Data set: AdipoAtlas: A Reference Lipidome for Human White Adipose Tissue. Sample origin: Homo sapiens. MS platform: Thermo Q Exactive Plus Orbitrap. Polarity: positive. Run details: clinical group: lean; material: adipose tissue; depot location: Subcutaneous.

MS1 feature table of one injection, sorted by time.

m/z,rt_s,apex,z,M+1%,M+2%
103.132,985,1.1e7,-,-,-
226.952,985,3.1e6,-,-,-
141.000,985,7.8e6,-,-,-
214.085,986,2.1e6,-,-,-
158.027,991,2.5e7,-,-,-
146.980,991,5.3e6,-,-,-
214.085,992,2.7e6,-,-,-
226.952,993,3.0e6,-,-,-
158.027,993,2.7e7,-,-,-
141.001,993,8.0e6,-,-,-
214.095,994,2.1e6,-,-,-
158.027,995,2.5e7,1,6,-
103.956,996,3.0e6,-,-,-
141.001,998,8.4e6,-,-,-
226.952,998,2.7e6,-,-,-
226.952,1000,2.9e6,-,-,-
159.011,1001,1.9e6,-,-,-
118.087,1001,2.5e6,-,-,-
146.980,1002,5.0e6,-,-,-
199.189,1003,2.2e6,-,-,-
144.982,1004,1.1e7,-,-,-
226.952,1005,3.0e6,-,-,-
103.956,1006,3.1e6,-,-,-
214.084,1006,2.4e6,-,-,-
863.653,1007,3.6e6,-,-,-
158.027,1007,2.7e7,-,-,-
141.000,1007,8.0e6,-,-,-
847.679,1007,4.3e6,-,-,-
214.095,1008,2.1e6,-,-,-
864.656,1008,2.2e6,-,-,-
848.682,1009,2.6e6,1,32,-
144.982,1010,1.1e7,-,-,-
158.027,1011,2.7e7,1,7,-
216.086,1011,1.5e7,-,-,-
146.980,1011,4.7e6,-,-,-
214.084,1012,2.4e6,-,-,-
158.027,1013,2.8e7,-,-,-
141.001,1013,8.3e6,-,-,-
672.596,1013,4.5e6,1,49,3
215.089,1013,2.5e6,-,-,-
146.980,1014,5.0e6,-,-,-
677.551,1014,4.8e6,1,42,8
103.956,1014,3.0e6,-,-,-
214.085,1017,2.3e6,-,-,-
141.001,1018,8.2e6,-,-,-
149.023,1018,2.8e6,-,-,-
226.952,1019,3.0e6,-,-,-
873.694,1020,2.5e6,-,-,-
889.669,1020,2.2e6,1,55,16
103.956,1021,2.8e6,-,-,-
214.095,1021,2.0e6,-,-,-
146.980,1022,4.8e6,-,-,-
761.606,1022,5.6e6,-,-,-
215.089,1023,2.5e6,-,-,-
745.632,1023,9.0e6,1,49,14
100.076,1023,4.4e6,-,-,-
158.027,1024,2.6e7,-,-,-
146.980,1024,4.0e6,-,-,-
762.609,1024,2.7e6,1,20,9
740.676,1024,1.8e7,1,50,12
141.000,1025,8.2e6,-,-,-
199.189,1026,2.2e6,-,-,-
214.085,1027,2.4e6,-,-,-
146.980,1027,4.6e6,-,-,-
787.621,1029,9.7e6,-,-,-
788.625,1030,5.1e6,-,-,-
214.095,1031,2.1e6,1,10,-
215.089,1032,2.1e6,-,-,-
158.027,1032,2.6e7,-,-,-
226.952,1032,2.5e6,-,-,-
214.085,1033,2.1e6,-,-,-
771.647,1033,1.7e7,1,53,14
146.980,1034,4.6e6,-,-,-
214.085,1034,2.1e6,-,-,-
766.692,1035,5.8e7,1,52,-
158.027,1035,2.5e7,-,-,-
100.076,1036,4.1e6,-,-,-
768.698,1037,7.8e6,-,-,-
100.076,1038,4.3e6,-,-,-
158.027,1039,2.7e7,-,-,-
141.001,1039,8.0e6,-,-,-
214.084,1039,2.0e6,-,-,-
158.027,1041,2.6e7,-,-,-
146.980,1041,4.3e6,-,-,-
842.723,1042,5.2e6,-,-,-
215.089,1044,2.1e6,-,-,-
813.637,1044,9.2e6,-,-,-
146.980,1044,4.4e6,-,-,-
214.095,1044,2.2e6,1,10,-
792.708,1046,7.2e7,1,54,15
814.640,1046,5.0e6,1,26,-
843.726,1046,2.9e6,-,-,-
158.027,1047,2.6e7,-,-,-
797.663,1047,1.8e7,1,53,14
141.000,1047,8.3e6,-,-,-
226.951,1048,2.1e6,-,-,-
100.076,1048,4.5e6,-,-,-
214.084,1049,2.7e6,-,-,-
100.076,1051,4.1e6,-,-,-
103.956,1053,2.5e6,-,-,-
144.982,1055,9.4e6,-,-,-
103.956,1057,2.3e6,-,-,-
158.027,1057,2.6e7,1,7,-
100.076,1061,4.4e6,-,-,-
795.716,1061,2.1e6,1,18,-
103.956,1061,2.4e6,-,-,-
868.739,1062,6.4e6,1,59,18
146.980,1062,4.4e6,-,-,-
158.027,1062,2.5e7,-,-,-
818.723,1066,9.8e7,1,57,-
214.084,1066,2.5e6,-,-,-
846.755,1066,2.1e6,1,65,21
141.000,1067,7.5e6,-,-,-
823.678,1068,2.4e7,1,56,16
820.729,1068,1.6e7,1,21,3
839.652,1068,1.2e7,1,53,14
103.956,1068,2.4e6,-,-,-
146.980,1069,4.2e6,-,-,-
144.982,1069,9.0e6,-,-,-
100.076,1069,4.4e6,-,-,-
141.000,1071,8.4e6,-,-,-
158.027,1071,2.6e7,-,-,-
146.980,1074,3.6e6,-,-,-
880.718,1075,2.1e6,1,67,-
214.095,1080,2.3e6,1,11,-
158.027,1082,2.6e7,-,-,-
144.982,1083,9.1e6,-,-,-
103.956,1084,2.4e6,-,-,-
214.084,1084,2.3e6,-,-,-
215.089,1085,2.4e6,-,-,-
754.692,1086,2.9e6,-,-,-
159.011,1086,2.0e6,-,-,-
100.076,1088,4.3e6,-,-,-
118.087,1089,2.1e6,-,-,-
158.027,1090,2.6e7,-,-,-
146.980,1090,4.5e6,-,-,-
141.000,1090,8.3e6,-,-,-
103.956,1091,2.5e6,-,-,-
215.089,1091,2.4e6,-,-,-
226.952,1091,2.4e6,-,-,-
214.085,1092,2.1e6,-,-,-
850.697,1093,9.3e6,-,-,-
214.095,1093,1.9e6,-,-,-
158.027,1093,2.6e7,-,-,-
103.132,1094,9.6e6,-,-,-
865.668,1095,8.4e6,1,58,-
103.956,1095,2.4e6,-,-,-
214.084,1095,2.4e6,-,-,-
158.027,1095,2.6e7,1,7,-
780.708,1097,9.6e6,1,50,-
785.663,1097,2.8e6,1,54,17
146.980,1098,4.6e6,-,-,-
100.076,1098,4.2e6,-,-,-
141.000,1099,8.0e6,-,-,-
103.956,1099,2.5e6,-,-,-
214.095,1099,2.1e6,-,-,-
141.000,1102,8.1e6,-,-,-
214.084,1103,2.4e6,-,-,-
811.678,1104,3.2e6,1,54,-
149.023,1104,2.5e6,-,-,-
215.089,1104,2.4e6,-,-,-
158.027,1106,2.6e7,-,-,-
144.982,1106,9.5e6,-,-,-
214.084,1107,2.5e6,-,-,-
851.701,1109,2.8e6,-,-,-
807.727,1110,7.3e6,-,-,-
215.089,1110,2.2e6,-,-,-
159.030,1110,2.0e6,-,-,-
103.956,1111,2.3e6,-,-,-
806.723,1111,1.3e7,-,-,-
808.729,1111,2.3e6,1,21,-
158.027,1112,2.6e7,-,-,-
844.739,1112,5.6e7,1,59,18
849.694,1112,1.6e7,-,-,-
141.000,1112,7.7e6,-,-,-
118.087,1112,2.1e6,-,-,-
146.980,1113,4.3e6,-,-,-
214.085,1114,2.3e6,-,-,-
214.095,1115,2.1e6,-,-,-
159.011,1115,2.0e6,-,-,-
199.189,1116,2.2e6,-,-,-
214.085,1118,2.4e6,-,-,-
100.076,1119,4.3e6,-,-,-
158.027,1121,2.5e7,1,8,-
214.095,1122,2.0e6,-,-,-
214.084,1123,2.1e6,-,-,-
146.980,1123,4.3e6,-,-,-
149.023,1124,2.7e6,-,-,-
103.956,1124,2.6e6,-,-,-
214.084,1125,2.2e6,-,-,-
158.027,1126,2.6e7,-,-,-
226.952,1126,2.5e6,-,-,-
215.089,1126,2.5e6,-,-,-
146.980,1127,4.0e6,-,-,-
869.742,1128,2.5e6,-,-,-
214.084,1130,2.6e6,-,-,-
868.739,1130,4.2e6,-,-,-
834.745,1130,2.2e6,-,-,-
146.980,1131,4.1e6,-,-,-
118.087,1131,2.1e6,-,-,-
